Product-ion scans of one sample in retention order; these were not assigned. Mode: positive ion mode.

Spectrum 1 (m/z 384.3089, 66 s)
{59.0632(11);60.0866(7);69.0734(12);85.0299(104);88.0785(29);95.0850(14);100.1145(19);144.0999(28);145.1216(23);149.0221(23);155.1097(23);255.1498(23);265.0524(57);265.1475(34);288.9230(32);288.9379(28);325.2336(51);333.2835(17);349.2673(79);349.3116(26);366.2992(27);367.2823(88);384.3093(999)}

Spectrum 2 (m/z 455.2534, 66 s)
{59.0629(696);149.0212(10);263.1294(17);283.2800(17);395.1535(15);401.9879(13);455.2534(999)}

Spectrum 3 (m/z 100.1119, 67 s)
{53.0059(10);53.0408(31);53.0557(20);55.0573(999);59.0641(14);83.0873(771);100.1143(592)}

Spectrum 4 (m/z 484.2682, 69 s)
{69.0345(12);88.0766(400);89.0631(58);89.0747(9);119.0840(107);129.0570(17);133.0852(81);177.1097(46);229.2127(30);263.1293(803);283.1711(25);327.1986(108);327.2140(27);365.1499(14);397.2009(868);467.3460(21);467.3616(101);484.2695(999)}

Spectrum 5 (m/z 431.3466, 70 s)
{59.0622(664);98.9885(13);116.9685(215);134.9840(44);195.0364(539);237.0788(463);371.1821(98);431.3450(999)}

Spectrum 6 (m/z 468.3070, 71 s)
{86.0963(18);89.0640(11);98.9794(16);100.1115(31);104.1092(57);104.1232(8);125.0008(32);127.1107(18);133.0797(22);184.0711(271);195.0416(16);274.2719(395);274.3025(39);283.1735(72);285.2414(20);346.2563(29);433.3297(41);450.3062(37);451.3677(37);468.3058(999)}

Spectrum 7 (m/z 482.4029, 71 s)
{89.0613(31);133.0833(149);177.1121(65);184.0705(44);283.0407(55);283.1749(556);283.1994(18);310.2996(77);333.1719(159);437.2143(23);437.2268(68);465.2198(165);465.3815(400);482.4013(999)}

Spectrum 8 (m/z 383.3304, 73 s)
{59.0631(98);81.0675(50);172.9769(42);218.9733(47);301.1447(315);323.2236(14);331.2451(44);331.2625(73);348.2939(45);349.2753(112);365.3090(46);366.3011(326);383.3312(999)}

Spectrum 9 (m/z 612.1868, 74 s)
{88.0766(10);193.0455(11);215.1447(21);223.0512(82);260.9961(12);271.2042(52);279.1131(129);279.1334(18);335.1799(91);357.0736(12);457.0005(11);483.0396(59);487.0674(26);539.1049(244);565.1578(17);593.2709(28);595.1606(999);612.1865(526)}

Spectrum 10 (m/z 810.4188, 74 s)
{133.0859(94);177.1109(61);247.2073(44);263.1274(135);291.2319(134);335.2581(41);397.2018(999);414.2268(60);616.1719(994);749.5216(33);793.5319(598);810.4188(76)}

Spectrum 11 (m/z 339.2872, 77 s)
{59.0599(27);69.0713(25);69.0769(30);91.0544(85);97.1014(23);98.9756(288);114.9592(26);125.0930(13);129.0680(54);158.9962(572);174.9359(16);177.0094(111);180.9793(48);195.0337(17);196.9151(50);198.1264(83);219.0185(277);219.0473(53);219.0567(35);256.9622(140);256.9751(38);274.9818(138);278.9571(60);279.0985(20);339.2863(999)}

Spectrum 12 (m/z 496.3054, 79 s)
{55.0569(15);83.0877(26);100.1139(408);104.1046(8);119.0859(50);133.0807(28);184.0712(36);263.1256(127);273.0206(7);283.1716(108);397.2031(244);437.2230(25);478.3150(13);479.1936(53);479.3749(9);479.4012(18);496.3075(999)}

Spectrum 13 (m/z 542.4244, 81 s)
{89.0585(25);89.0651(19);133.0854(61);134.0874(10);146.9827(145);147.1170(10);161.1384(7);177.1124(53);221.1315(37);287.2549(15);337.0173(11);337.2747(140);359.2581(33);371.2276(197);481.1892(57);483.2529(538);500.1458(26);525.1749(190);525.4019(174);542.4235(999)}

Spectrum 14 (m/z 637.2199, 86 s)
{59.0634(148);133.0880(22);134.0910(19);135.1025(7);175.0977(6);177.1186(6);292.2356(14);293.2365(21);336.2548(11);493.2986(18);620.4302(85);637.2186(999)}

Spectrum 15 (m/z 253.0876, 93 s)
{59.0625(459);88.9376(23);92.9340(17);114.9512(26);116.9683(762);134.9788(56);152.9910(31);195.0367(999);197.8703(14);235.1496(18);253.0901(87)}

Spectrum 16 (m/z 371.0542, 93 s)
{59.0622(404);97.1164(88);116.9654(413);116.9787(125);149.1316(37);151.1471(73);166.1125(38);195.0376(414);215.0852(175);251.1808(95);268.2673(147);292.9957(204);329.0075(217);353.3239(168);353.3451(168);371.0555(999)}

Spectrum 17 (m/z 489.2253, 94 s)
{100.1121(187);105.0746(96);119.0519(102);134.0888(54);195.0307(130);228.1916(70);369.1613(448);435.2658(292);479.3094(663);479.3286(999)}

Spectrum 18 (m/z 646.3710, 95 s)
{89.0614(27);100.1135(68);119.0836(45);133.0850(72);134.0908(76);177.1109(50);179.1177(23);266.1678(13);311.1937(14);413.1964(16);415.2537(16);416.2614(48);459.2704(45);459.2936(28);460.2847(247);461.2872(153);547.2661(87);586.2242(25);629.4736(91);646.3720(999)}

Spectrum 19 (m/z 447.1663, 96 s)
{59.0618(40);112.9980(9);177.0317(23);223.0559(77);253.0928(41);267.1607(644);267.1812(14);285.1725(280);327.1832(284);345.1936(144);387.2015(17);388.2492(17);391.1048(17);447.1679(999)}

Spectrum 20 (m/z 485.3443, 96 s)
{89.0590(69);165.0897(94);214.9888(107);247.2050(38);359.2176(185);425.1473(453);485.3424(999)}

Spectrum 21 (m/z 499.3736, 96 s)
{59.0610(173);184.0695(101);184.0804(52);185.0755(35);186.0739(69);310.3089(354);367.1816(122);372.9700(49);373.9641(74);393.1925(76);457.1462(27);481.3515(28);499.3719(999)}

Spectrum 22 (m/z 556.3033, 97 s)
{89.0610(152);133.0856(286);177.1118(166);221.1396(42);239.1523(14);265.1645(26);283.1761(42);309.1916(15);327.2045(54);353.2153(19);370.0473(27);371.2271(999);415.2826(111);539.4128(142);554.6663(21);556.3062(72)}

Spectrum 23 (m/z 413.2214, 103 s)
{232.9816(81);250.9940(18);293.0044(125);293.1783(999);294.1823(41);311.0144(11);311.1887(97);353.0288(18);353.2021(232);353.2434(14)}

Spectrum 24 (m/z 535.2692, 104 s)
{59.0625(948);86.1017(66);104.1092(213);104.1226(54);195.0334(224);256.9644(214);293.1646(61);414.9457(272);414.9646(218);435.1786(149);475.2014(310);475.2352(155);476.2215(999);476.2403(194)}

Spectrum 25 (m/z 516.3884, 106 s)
{71.0861(17);85.1003(25);89.0629(27);100.1152(10);104.1068(10);121.0633(11);133.0863(53);147.0829(37);165.0897(70);177.1108(22);177.1296(22);209.1099(22);261.2238(54);271.1827(11);305.2479(87);305.2625(28);315.1718(18);349.2755(12);359.2029(197);359.2227(54);499.3630(487);499.3965(22);516.3851(999)}

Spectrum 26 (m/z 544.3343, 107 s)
{86.0984(5);104.1066(11);146.9809(63);339.2899(101);483.7172(5);485.2636(331);544.3333(999)}

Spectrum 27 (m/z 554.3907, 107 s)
{104.1051(12);136.9309(11);184.0733(147);223.0635(13);341.0190(13);355.0784(17);413.3039(11);413.3131(14);431.1892(15);450.1122(17);457.1974(36);478.3122(27);478.3277(103);494.2217(12);494.7498(12);494.7945(16);496.3392(999);518.2521(43);554.3867(127)}

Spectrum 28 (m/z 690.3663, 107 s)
{104.1082(18);184.0715(115);478.3284(59);496.3389(999);518.3159(42);575.5021(34);690.3676(234)}

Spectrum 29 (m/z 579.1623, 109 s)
{117.0101(137);119.0799(12);120.0830(25);147.1111(28);279.1171(66);321.2085(20);335.1761(26);339.2823(84);385.2148(22);385.2885(268);433.1520(140);445.2144(24);451.7614(12);458.2043(140);475.2146(50);480.3035(12);480.3138(60);518.2682(78);519.2541(276);549.1505(608);561.2600(54);579.1652(999)}

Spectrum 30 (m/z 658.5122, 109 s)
{89.0608(24);100.1121(6);131.0686(6);133.0859(43);177.1126(31);195.1283(6);221.1355(11);265.1632(21);309.1935(9);343.1943(5);371.2283(9);415.2519(9);422.2041(8);459.2813(235);518.2455(6);559.2910(14);559.3167(5);598.2871(6);641.4794(22);658.5091(999)}

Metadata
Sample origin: Mus musculus
Material: sciatic nerve
Method: QTOF positive mode
Treatment: high-fat diet (54% kcal lard)
Strain: BTBR
Genotype: ob/+ heterozygote
Time: 36 weeks of age
Study: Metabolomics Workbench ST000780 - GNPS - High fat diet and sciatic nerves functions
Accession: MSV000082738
